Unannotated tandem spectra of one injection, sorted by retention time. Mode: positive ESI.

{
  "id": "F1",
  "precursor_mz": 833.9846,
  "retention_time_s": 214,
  "peaks": [[169.1123,90],[197.1098,68],[213.1059,999],[214.1089,131],[325.1766,109],[396.2529,114],[411.2167,97],[424.2492,312],[425.2522,72],[504.3149,66],[622.3570,155],[622.8583,116],[718.4158,74],[833.9862,86]]
}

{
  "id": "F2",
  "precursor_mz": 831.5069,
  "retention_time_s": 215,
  "peaks": [[163.0379,112],[169.1127,76],[197.1103,67],[213.1056,999],[214.1094,123],[325.1022,141],[325.1754,97],[396.2531,126],[411.2165,92],[424.2486,310],[504.3147,70],[622.3580,179],[622.8578,109],[718.4171,90]]
}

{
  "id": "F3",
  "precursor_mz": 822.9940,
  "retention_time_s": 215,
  "peaks": [[169.1128,65],[213.1059,999],[214.1086,128],[308.1862,67],[315.1232,88],[325.1763,105],[396.2528,101],[411.2177,75],[424.2499,243],[425.2526,54],[504.3146,93],[506.2956,57],[718.4159,93],[731.4462,60]]
}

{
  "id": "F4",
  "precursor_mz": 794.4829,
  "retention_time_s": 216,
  "peaks": [[169.1127,71],[213.1062,999],[214.1089,127],[268.1519,112],[287.1262,46],[297.1132,66],[308.1860,62],[315.1230,223],[367.2258,75],[411.2166,72],[504.3130,73],[506.2933,52],[674.4273,59],[718.4159,81]]
}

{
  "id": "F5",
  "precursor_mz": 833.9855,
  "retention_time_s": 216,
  "peaks": [[169.1125,61],[213.1056,999],[214.1093,95],[315.1223,119],[325.1776,144],[396.2539,107],[411.2172,105],[424.2486,295],[425.2531,59],[504.3152,68],[622.3578,148],[622.8591,101],[718.4156,80],[833.9840,58]]
}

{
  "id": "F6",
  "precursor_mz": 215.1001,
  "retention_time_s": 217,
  "peaks": [[117.0312,363],[118.0387,135],[128.0373,60],[130.0401,999],[131.0456,65],[154.0432,81],[155.0520,84],[156.0227,168],[156.0581,74],[157.0669,148],[168.0435,152],[170.0746,146],[172.0909,153],[198.0721,300]]
}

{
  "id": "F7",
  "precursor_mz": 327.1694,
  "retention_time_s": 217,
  "peaks": [[111.0173,67],[137.0352,320],[161.0735,142],[165.0320,58],[165.0697,63],[179.0870,84],[189.0714,262],[207.0836,999],[208.0862,112],[217.0682,58],[225.0947,78],[235.0808,334],[253.0918,232],[271.1019,94]]
}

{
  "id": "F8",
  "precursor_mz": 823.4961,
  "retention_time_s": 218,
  "peaks": [[116.0451,62],[145.0255,77],[163.0381,104],[213.1057,999],[214.1088,101],[325.1032,70],[325.1768,95],[396.2531,108],[411.2189,69],[424.2497,177],[504.3168,91],[506.2946,68],[718.4189,83],[731.4433,63]]
}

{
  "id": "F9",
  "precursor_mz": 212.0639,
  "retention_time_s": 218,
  "peaks": [[84.0517,65],[98.9479,56],[105.0421,109],[130.0395,185],[133.0455,49],[140.0246,204],[151.0515,167],[167.0395,999],[168.0509,75],[169.0556,181],[170.0723,51],[185.0511,310],[193.0582,210],[193.1022,106]]
}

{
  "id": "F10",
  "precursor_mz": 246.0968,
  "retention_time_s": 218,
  "peaks": [[130.0410,181],[131.0610,69],[143.0502,103],[146.0374,77],[158.0381,954],[158.0740,227],[159.0410,93],[171.0463,76],[172.0908,68],[182.0760,95],[186.0719,999],[187.0748,70],[200.0884,560],[201.0916,86]]
}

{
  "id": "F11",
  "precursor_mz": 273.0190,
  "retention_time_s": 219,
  "peaks": [[111.9575,102],[116.0209,49],[129.9698,71],[130.0399,68],[144.0207,999],[145.0256,75],[160.0272,101],[170.0756,49],[172.0905,89],[178.0407,278],[187.0414,105],[198.0724,333],[199.0739,72],[228.0852,47]]
}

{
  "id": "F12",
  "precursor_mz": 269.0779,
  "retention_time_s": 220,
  "peaks": [[167.0391,298],[168.0423,40],[185.0514,370],[186.0544,36],[206.0660,62],[213.0481,27],[223.0697,999],[224.0734,118],[251.0666,198],[252.0704,24],[269.0779,44]]
}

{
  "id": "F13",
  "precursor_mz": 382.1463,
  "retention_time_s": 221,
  "peaks": [[84.0511,66],[182.0293,999],[183.0309,143],[194.0309,243],[195.0336,66],[250.0972,644],[251.1009,107],[263.0669,881],[264.0720,135],[281.0787,145],[291.0620,72],[309.0785,106],[318.1906,95],[382.1490,130]]
}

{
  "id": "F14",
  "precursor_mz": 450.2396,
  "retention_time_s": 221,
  "peaks": [[86.0658,33],[88.0096,103],[110.0434,55],[112.0115,37],[130.0252,259],[137.9970,65],[156.0550,50],[162.0000,150],[281.1350,42],[316.1699,84],[406.3011,42],[447.2867,999],[448.2894,362],[450.2336,145]]
}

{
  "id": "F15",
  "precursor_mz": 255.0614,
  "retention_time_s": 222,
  "peaks": [[154.0425,174],[155.0416,34],[181.0561,999],[182.0584,106],[209.0531,616],[210.0560,70],[227.0649,876],[228.0680,105],[237.0493,28],[255.0612,29]]
}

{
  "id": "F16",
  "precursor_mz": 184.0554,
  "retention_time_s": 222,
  "peaks": [[72.0485,123],[97.0390,64],[97.9391,66],[128.0359,905],[129.0436,999],[130.0432,111],[141.0364,121],[142.0486,54],[143.0496,84],[145.0395,54],[154.0423,312],[155.0473,237],[156.0579,324],[184.0579,50]]
}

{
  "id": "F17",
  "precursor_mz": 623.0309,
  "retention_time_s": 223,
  "peaks": [[293.1246,57],[331.9443,99],[351.9491,43],[393.9618,159],[413.9679,78],[415.9659,102],[455.9805,146],[457.9773,36],[475.9897,135],[477.9857,288],[540.0038,741],[541.0035,101],[558.0141,232],[623.0314,999]]
}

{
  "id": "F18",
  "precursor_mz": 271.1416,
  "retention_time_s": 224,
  "peaks": [[81.0403,42],[101.0065,128],[105.0425,53],[125.0354,47],[129.0769,51],[137.0355,320],[141.0782,164],[155.0954,73],[157.0750,999],[158.0784,36],[175.0900,39],[201.1214,35],[225.1416,45],[243.0986,39]]
}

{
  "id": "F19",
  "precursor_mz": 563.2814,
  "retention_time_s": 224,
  "peaks": [[110.0445,196],[120.0535,98],[130.0603,111],[144.0199,97],[170.0369,270],[188.0543,136],[198.0739,138],[225.1436,93],[257.1196,97],[293.1234,999],[293.1584,211],[294.1296,212],[335.1764,139],[450.1981,97]]
}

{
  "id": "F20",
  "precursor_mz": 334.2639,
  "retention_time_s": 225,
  "peaks": [[91.0249,689],[92.0282,67],[198.0728,205],[199.0750,42],[242.1959,999],[243.2003,135],[244.2015,25],[334.2641,954]]
}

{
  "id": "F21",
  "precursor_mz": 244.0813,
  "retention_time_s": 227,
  "peaks": [[128.0370,55],[143.0615,42],[154.0429,58],[155.0500,86],[156.0223,44],[170.0757,221],[171.0797,29],[198.0727,999],[199.0761,130]]
}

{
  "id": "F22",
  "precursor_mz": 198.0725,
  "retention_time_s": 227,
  "peaks": [[115.0283,235],[128.0366,985],[129.0438,109],[130.0417,104],[143.0610,233],[152.0395,117],[153.0479,95],[154.0424,736],[155.0491,789],[156.0219,271],[156.0523,88],[168.0592,231],[170.0750,628],[198.0720,999]]
}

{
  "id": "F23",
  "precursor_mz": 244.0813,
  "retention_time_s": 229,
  "peaks": [[128.0366,35],[129.0450,30],[130.0416,34],[143.0619,49],[154.0441,53],[155.0482,83],[156.0212,34],[156.0567,24],[169.0635,28],[170.0753,205],[171.0787,30],[198.0724,999],[199.0760,143]]
}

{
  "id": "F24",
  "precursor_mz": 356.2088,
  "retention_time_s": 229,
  "peaks": [[72.0502,36],[86.0667,43],[120.0547,34],[127.0612,97],[143.0581,999],[144.0614,75],[155.0588,72],[157.0764,47],[169.1133,35],[183.1284,61],[197.1087,196],[209.1097,42],[211.1261,894],[212.1294,62]]
}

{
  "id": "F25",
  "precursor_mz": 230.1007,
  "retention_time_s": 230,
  "peaks": [[117.0313,80],[130.0400,275],[142.0420,196],[144.0207,54],[144.0566,60],[154.0432,62],[156.0587,130],[157.0646,50],[168.0592,169],[169.0654,83],[171.0838,72],[172.0913,132],[184.0921,999],[185.0959,106]]
}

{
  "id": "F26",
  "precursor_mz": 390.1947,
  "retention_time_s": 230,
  "peaks": [[72.0491,41],[98.0313,30],[120.0548,123],[143.0582,150],[169.1124,178],[197.1095,999],[198.1130,100]]
}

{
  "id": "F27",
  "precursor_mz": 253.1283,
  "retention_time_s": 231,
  "peaks": [[135.0558,140],[145.0408,67],[147.0574,74],[173.0386,196],[174.0468,320],[175.0539,110],[187.0014,610],[188.0054,80],[189.1080,86],[219.0301,999],[220.0330,142],[221.0100,827],[222.0141,119],[234.0553,121]]
}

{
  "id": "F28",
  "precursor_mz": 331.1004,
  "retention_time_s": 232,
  "peaks": [[87.9922,27],[156.0223,305],[157.0280,39],[171.0834,27],[198.0736,41],[203.0887,28],[226.0673,23],[242.0655,326],[243.0681,65],[244.0812,999],[245.0836,125],[293.0618,99],[294.0644,27],[329.0322,23]]
}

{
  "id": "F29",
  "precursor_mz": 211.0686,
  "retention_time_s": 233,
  "peaks": [[115.0275,48],[140.0256,43],[142.0418,23],[166.0437,51],[167.0395,170],[168.0462,63],[169.0549,999],[170.0582,101],[185.0513,67],[192.0492,62],[193.0568,871],[194.0600,113],[211.0688,959]]
}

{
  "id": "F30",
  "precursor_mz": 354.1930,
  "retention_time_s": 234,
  "peaks": [[127.0250,495],[155.0608,172],[167.0397,366],[185.0512,999],[195.0358,582],[195.0973,193],[209.1105,533],[211.1251,196],[213.0489,492],[264.1002,605],[292.0951,858],[295.0809,148],[310.1067,793],[338.1039,260]]
}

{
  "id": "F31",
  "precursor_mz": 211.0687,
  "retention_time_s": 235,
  "peaks": [[115.0277,51],[140.0259,51],[142.0415,29],[166.0437,55],[167.0394,181],[168.0461,79],[169.0549,999],[170.0583,94],[185.0512,63],[192.0488,75],[193.0569,835],[194.0601,99],[211.0688,672]]
}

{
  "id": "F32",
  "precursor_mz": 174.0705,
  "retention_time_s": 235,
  "peaks": [[91.0247,63],[104.0221,77],[106.0379,55],[117.0316,70],[118.0388,76],[127.0290,67],[128.0367,418],[129.0442,172],[130.0402,999],[131.0475,538],[144.0566,64],[146.0727,66],[155.0378,107],[174.0705,290]]
}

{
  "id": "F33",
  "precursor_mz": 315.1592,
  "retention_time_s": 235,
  "peaks": [[143.0495,678],[156.0581,315],[159.0693,447],[171.0713,151],[182.0402,301],[188.0518,370],[198.1089,372],[200.0524,999],[201.0837,194],[227.1378,167],[228.0490,465],[228.0851,269],[256.1185,340],[259.0930,676]]
}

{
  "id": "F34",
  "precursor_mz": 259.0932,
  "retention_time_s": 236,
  "peaks": [[91.0245,47],[130.0407,48],[142.0426,127],[143.0495,999],[144.0537,102],[145.0779,44],[146.0349,51],[154.0406,80],[155.0484,47],[156.0593,297],[167.0411,43],[171.0702,44],[198.0731,46],[200.0528,199]]
}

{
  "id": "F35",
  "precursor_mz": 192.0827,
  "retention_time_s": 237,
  "peaks": [[91.0245,48],[104.0231,44],[105.0421,39],[117.0307,45],[119.0592,43],[128.0372,160],[129.0444,136],[130.0403,379],[131.0480,497],[144.0572,62],[146.0734,130],[155.0393,58],[174.0701,999],[175.0733,164]]
}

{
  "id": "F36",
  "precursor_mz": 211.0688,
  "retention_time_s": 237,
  "peaks": [[79.0227,23],[115.0273,44],[140.0254,41],[163.9941,26],[166.0422,52],[167.0402,181],[168.0466,64],[169.0548,999],[170.0582,118],[185.0498,62],[192.0480,64],[193.0569,852],[194.0599,86],[211.0682,735]]
}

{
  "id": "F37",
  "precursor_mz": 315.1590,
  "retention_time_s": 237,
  "peaks": [[130.0406,237],[144.0583,264],[146.0382,287],[158.0617,374],[159.0693,919],[170.0385,464],[188.0510,760],[198.1088,999],[200.0519,351],[201.0835,365],[228.0497,444],[228.0840,247],[253.0839,233],[256.1189,759]]
}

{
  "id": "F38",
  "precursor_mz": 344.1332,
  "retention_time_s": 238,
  "peaks": [[197.0877,105],[198.0727,80],[202.0465,65],[212.9952,76],[229.0644,61],[255.0452,91],[257.0958,125],[264.1351,66],[266.1141,101],[283.0769,108],[298.1245,199],[326.1219,999],[327.1249,207],[344.1329,836]]
}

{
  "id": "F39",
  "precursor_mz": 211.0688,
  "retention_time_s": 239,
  "peaks": [[93.0414,35],[115.0277,36],[139.0292,39],[140.0278,54],[166.0441,77],[167.0385,206],[168.0446,87],[169.0549,999],[170.0579,116],[185.0511,75],[192.0498,85],[193.0568,804],[194.0587,111],[211.0681,839]]
}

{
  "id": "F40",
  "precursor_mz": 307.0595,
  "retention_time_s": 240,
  "peaks": [[155.0379,47],[183.0367,46],[205.0579,919],[206.0608,145],[211.0332,79],[233.0547,480],[234.0576,74],[261.0514,672],[262.0544,65],[263.0669,62],[279.0632,999],[280.0669,122],[289.0492,63],[307.0578,81]]
}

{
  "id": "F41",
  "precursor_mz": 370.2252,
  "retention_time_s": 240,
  "peaks": [[86.0662,125],[98.0315,41],[141.0420,55],[141.0785,43],[143.0578,166],[144.0609,25],[155.0601,32],[157.0747,426],[158.0801,20],[183.1287,150],[209.1109,72],[211.1262,999],[212.1293,102],[225.1431,220]]
}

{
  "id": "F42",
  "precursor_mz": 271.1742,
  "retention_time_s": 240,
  "peaks": [[135.0557,357],[154.0425,85],[168.0593,331],[181.0598,324],[195.0350,208],[195.0732,555],[195.1183,84],[196.0569,604],[197.0583,102],[223.0681,610],[224.0752,97],[241.0811,999],[242.0840,212],[271.1737,250]]
}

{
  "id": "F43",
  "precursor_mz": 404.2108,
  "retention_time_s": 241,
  "peaks": [[86.0663,135],[98.0318,36],[120.0547,101],[143.0576,136],[157.0751,122],[183.1293,183],[184.1324,24],[211.1262,999],[212.1291,123],[245.1129,62],[263.0667,228],[281.0788,53],[291.0643,27],[309.0766,39]]
}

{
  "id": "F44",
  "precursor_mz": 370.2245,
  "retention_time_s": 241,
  "peaks": [[86.0670,106],[91.0249,48],[141.0791,54],[143.0576,277],[155.0598,136],[157.0753,328],[158.0385,38],[183.1311,110],[198.0718,62],[209.1123,198],[211.1256,999],[212.1306,140],[225.1430,87],[243.0611,45]]
}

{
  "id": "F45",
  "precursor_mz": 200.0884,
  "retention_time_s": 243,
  "peaks": [[103.0264,53],[117.0312,368],[118.0382,113],[129.0445,60],[130.0403,999],[131.0438,95],[144.0569,79],[156.0583,285],[157.0657,122],[158.0380,181],[167.0510,54],[170.0755,76],[171.0830,47],[172.0910,56]]
}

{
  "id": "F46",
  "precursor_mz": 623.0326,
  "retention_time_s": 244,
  "peaks": [[289.9295,55],[331.9427,83],[351.9522,63],[393.9637,161],[413.9690,102],[415.9645,122],[455.9831,129],[475.9904,152],[477.9836,256],[478.9818,41],[540.0038,777],[541.0061,81],[558.0159,229],[623.0308,999]]
}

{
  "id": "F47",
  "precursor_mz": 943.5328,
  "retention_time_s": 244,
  "peaks": [[129.0296,110],[140.9943,199],[147.0419,121],[159.0066,110],[203.1613,151],[217.1786,123],[221.1725,95],[405.3447,132],[423.3561,973],[424.3592,359],[441.3664,999],[442.3707,337],[599.3927,186],[600.3962,86]]
}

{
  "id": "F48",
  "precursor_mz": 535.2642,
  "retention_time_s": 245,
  "peaks": [[98.9560,197],[172.9998,303],[189.1467,109],[191.1263,142],[193.1388,482],[194.1435,124],[245.1756,370],[247.0431,171],[261.2063,586],[271.1908,135],[289.2032,999],[290.2064,273],[363.2428,662],[364.2455,224]]
}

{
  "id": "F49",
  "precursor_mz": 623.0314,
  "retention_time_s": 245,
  "peaks": [[289.9313,52],[331.9451,74],[351.9538,59],[393.9644,117],[413.9709,124],[415.9657,96],[455.9814,106],[457.9777,45],[475.9897,168],[477.9845,256],[540.0031,735],[541.0080,78],[558.0135,238],[623.0309,999]]
}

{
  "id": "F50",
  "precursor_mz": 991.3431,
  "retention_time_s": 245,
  "peaks": [[84.9977,70],[127.0142,78],[145.0267,365],[146.0311,38],[163.0384,833],[164.0428,59],[165.0415,36],[289.0789,89],[325.1016,999],[326.1070,181],[487.1613,93],[717.1899,57],[719.1864,54],[989.6340,40]]
}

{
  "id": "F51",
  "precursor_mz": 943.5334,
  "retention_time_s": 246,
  "peaks": [[129.0305,103],[140.9947,193],[147.0420,175],[159.0072,100],[203.1607,253],[207.1551,95],[217.1779,121],[221.1726,131],[405.3463,150],[423.3558,999],[424.3587,370],[441.3675,914],[442.3703,283],[599.3940,208]]
}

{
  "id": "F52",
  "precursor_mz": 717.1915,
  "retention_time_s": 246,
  "peaks": [[639.1579,65],[641.1569,55],[644.1609,423],[645.1636,192],[646.1584,284],[647.1596,102],[648.1589,119],[657.1703,330],[658.1733,150],[659.1674,199],[660.1666,108],[661.1666,123],[702.1672,54],[717.1906,999]]
}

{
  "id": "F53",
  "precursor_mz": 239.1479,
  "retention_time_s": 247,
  "peaks": [[93.0401,64],[95.0546,69],[105.0429,156],[107.0608,96],[109.0734,75],[119.0587,106],[123.0523,72],[133.0767,80],[135.0556,999],[136.0614,86],[143.0614,67],[179.1202,220],[181.0667,198],[237.1265,77]]
}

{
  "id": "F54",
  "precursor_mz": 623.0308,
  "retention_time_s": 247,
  "peaks": [[291.9285,58],[331.9448,96],[351.9533,60],[393.9632,166],[413.9663,113],[415.9666,94],[455.9818,166],[457.9762,46],[475.9878,146],[477.9841,299],[540.0046,823],[541.0070,89],[558.0149,216],[623.0312,999]]
}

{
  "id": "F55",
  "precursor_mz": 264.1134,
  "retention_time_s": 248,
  "peaks": [[121.0253,35],[148.0387,299],[149.0434,24],[160.0398,28],[163.9935,55],[166.0506,50],[179.0182,139],[181.0216,69],[196.0463,999],[197.0490,91],[198.0425,35],[208.0470,607],[209.0492,53],[210.0441,23]]
}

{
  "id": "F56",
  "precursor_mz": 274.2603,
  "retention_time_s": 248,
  "peaks": [[70.0321,18],[71.0527,5],[88.0461,90],[102.0632,36],[106.0585,87],[212.2188,15],[230.2328,30],[231.2334,6],[256.2488,188],[257.2511,27],[274.2605,999]]
}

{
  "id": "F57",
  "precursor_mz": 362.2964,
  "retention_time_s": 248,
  "peaks": [[84.9978,110],[91.0247,630],[97.0005,78],[127.0140,73],[145.0273,85],[199.0225,63],[211.0602,138],[261.2072,122],[270.2304,694],[271.2302,152],[301.0887,554],[302.0911,78],[303.0843,61],[362.2964,999]]
}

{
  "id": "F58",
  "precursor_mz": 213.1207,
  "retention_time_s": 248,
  "peaks": [[91.0244,34],[107.0336,25],[121.0497,144],[122.0580,999],[123.0598,25],[167.0401,30],[169.0562,125],[185.0508,27],[192.0498,23],[193.0570,119],[194.0579,32],[197.0890,22],[211.0691,106],[213.1205,306]]
}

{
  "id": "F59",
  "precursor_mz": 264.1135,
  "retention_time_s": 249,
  "peaks": [[121.0254,47],[123.0409,28],[148.0387,407],[149.0428,32],[160.0395,49],[163.9937,88],[166.0512,73],[179.0185,227],[181.0233,81],[196.0462,999],[197.0489,77],[198.0430,37],[208.0474,672],[209.0500,55]]
}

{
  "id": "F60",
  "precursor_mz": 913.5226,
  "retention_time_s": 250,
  "peaks": [[140.9943,198],[147.0421,136],[159.0069,98],[203.1614,142],[215.1617,87],[219.1564,91],[221.1723,90],[247.1894,92],[405.3461,141],[423.3563,929],[424.3595,349],[441.3666,999],[442.3709,331],[599.3935,183]]
}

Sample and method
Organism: Amycolatopsis sp. AA4
MS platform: impact HD
Medium: ISP2 agar
Strain: AA4
Time: 4 days
Genome: CP024894
Extract: 50% methanol in water
Method: C18 reversed phase, positive ESI, Q-TOF (impact HD)
Study: Amycolatopsis sp AA4 - small dataset
Tags: Amycolatopsis, Actinobacteria
